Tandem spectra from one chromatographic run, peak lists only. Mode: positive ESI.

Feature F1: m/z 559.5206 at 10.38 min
strong (>30%): 559.518
medium (5-30%): 226.952 450.992 515.321 546.397
weak (<5%): 158.960 242.283 315.182 424.310 431.138 473.273 494.001 557.357 557.431

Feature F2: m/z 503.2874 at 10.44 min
strong (>30%): 160.031 184.889 184.973 205.084 219.062 300.923 352.966 384.958 395.018 417.242 437.196 457.276 462.992 501.336

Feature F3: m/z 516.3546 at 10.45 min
strong (>30%): 80.944 109.071 125.015 226.950 281.305 315.017 367.066 379.025 446.050 472.132 507.826 513.369 513.507 514.503

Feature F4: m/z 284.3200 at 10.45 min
strong (>30%): 80.947 126.135 208.197 210.885 211.097 214.988 222.862 239.876 240.874 240.957

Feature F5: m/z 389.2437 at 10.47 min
strong (>30%): 387.199
medium (5-30%): 285.111 288.174 341.194 387.316
weak (<5%): 147.115 322.971 342.190 346.213 371.226 386.746 387.148 387.285

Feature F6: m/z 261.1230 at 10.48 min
strong (>30%): 133.002 164.075 238.010

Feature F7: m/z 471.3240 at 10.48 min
strong (>30%): 471.329
medium (5-30%): 304.996 443.234 468.271
weak (<5%): 80.942 96.923 133.100 134.998 322.206 335.812 337.172 347.356 468.540 469.356

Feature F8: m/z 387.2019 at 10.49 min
strong (>30%): 385.254 387.200
medium (5-30%): 87.041 321.087 341.190
weak (<5%): 145.019 218.919 226.077 286.980 318.990 328.191 329.162 369.230 371.228

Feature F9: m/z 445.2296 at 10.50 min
strong (>30%): 341.176 399.239 443.289 443.331
medium (5-30%): 172.977 175.036 255.122 258.847 269.149 283.130 348.749 376.924 379.031 422.989

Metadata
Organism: Homo sapiens
Mass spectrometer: maXis impact HD
Sample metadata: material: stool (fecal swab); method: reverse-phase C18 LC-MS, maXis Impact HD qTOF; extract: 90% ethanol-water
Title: American Gut Phase 1 - Metabolomics
Repository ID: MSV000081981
